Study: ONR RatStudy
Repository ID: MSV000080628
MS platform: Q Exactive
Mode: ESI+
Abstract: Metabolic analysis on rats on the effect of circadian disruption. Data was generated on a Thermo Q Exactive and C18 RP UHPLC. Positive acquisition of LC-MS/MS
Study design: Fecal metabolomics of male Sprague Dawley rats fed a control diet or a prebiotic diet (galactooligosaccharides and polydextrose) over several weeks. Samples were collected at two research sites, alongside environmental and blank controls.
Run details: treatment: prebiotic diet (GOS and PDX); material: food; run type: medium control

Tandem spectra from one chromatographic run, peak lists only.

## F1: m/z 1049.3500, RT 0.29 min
Big peaks (above 33% of base peak)	365.1060
Mid-size peaks (8-33%)	203.0527, 366.1095, 185.0423

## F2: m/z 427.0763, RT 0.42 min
Big peaks (above 33% of base peak)	261.0281, 279.0383
Mid-size peaks (8-33%)	321.0494, 170.9966, 201.0069, 243.0180, 219.0178, 158.9967, 189.0073, 291.0388, 177.0072, 182.9969, 427.0765, 262.0294, 265.0233
Small peaks (below 8%)	98.9755, 273.0275, 237.0285, 280.0428, 143.0021, 121.0651, 322.0521, 307.0340, 351.0607, 116.9858, 161.0123, 213.0069, 231.0172

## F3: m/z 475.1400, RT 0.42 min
Big peaks (above 33% of base peak)	475.1423
Mid-size peaks (8-33%)	132.1020, 86.0965
Small peaks (below 8%)	313.0893, 377.2771, 257.8414, 376.9719, 61.8867, 51.0097

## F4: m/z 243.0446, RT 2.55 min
Big peaks (above 33% of base peak)	197.0122
Mid-size peaks (8-33%)	215.0226, 179.0018
Small peaks (below 8%)	105.0337, 220.0284, 220.9928, 198.0159, 56.9653, 220.9054

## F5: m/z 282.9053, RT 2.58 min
Big peaks (above 33% of base peak)	197.0122, 220.0283
Mid-size peaks (8-33%)	215.0227, 179.0018, 89.0600, 239.1481
Small peaks (below 8%)	260.9323

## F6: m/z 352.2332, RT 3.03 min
Big peaks (above 33% of base peak)	352.2324, 292.1990, 249.1942
Mid-size peaks (8-33%)	90.9768, 293.2018
Small peaks (below 8%)	288.9276, 282.9045, 191.7711, 141.8598, 150.8887

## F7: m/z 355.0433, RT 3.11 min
Big peaks (above 33% of base peak)	355.0444
Mid-size peaks (8-33%)	249.1851
Small peaks (below 8%)	161.0962, 91.0573, 177.0901, 274.0513, 123.9922

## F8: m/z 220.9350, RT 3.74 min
Big peaks (above 33% of base peak)	90.9768
Mid-size peaks (8-33%)	178.1225
Small peaks (below 8%)	193.1590, 119.0497, 174.9852, 198.0006, 87.0444, 58.0658, 57.0706, 73.0338, 84.9596, 198.9794

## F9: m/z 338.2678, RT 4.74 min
Big peaks (above 33% of base peak)	338.2668
Small peaks (below 8%)	80.9479, 296.1510, 232.9275, 82.9453, 250.9407, 277.1293

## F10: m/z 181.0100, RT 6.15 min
Big peaks (above 33% of base peak)	116.9720, 139.9880, 164.0820
Mid-size peaks (8-33%)	140.0818, 140.9959, 141.0659, 98.9612, 139.0980
Small peaks (below 8%)	136.0870, 126.0664, 139.0868, 123.0553, 122.0714, 82.0290, 98.0603, 57.9354, 121.0761, 138.0663, 163.0982, 162.0669, 165.0848, 122.0604

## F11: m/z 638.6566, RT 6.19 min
Big peaks (above 33% of base peak)	310.3086, 309.3252, 327.3351
Mid-size peaks (8-33%)	311.3134
Small peaks (below 8%)	593.6003, 594.6030, 315.9222, 112.1325, 63.9479, 66.0101, 52.0052, 50.0322

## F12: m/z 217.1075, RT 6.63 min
Big peaks (above 33% of base peak)	217.1064
Mid-size peaks (8-33%)	175.0982, 151.9406, 153.9371, 134.0715, 176.0937, 173.1079, 135.0671, 135.9264
Small peaks (below 8%)	176.0809, 200.0819, 174.1028, 175.1227, 183.1692, 174.0641, 135.0922, 104.0460
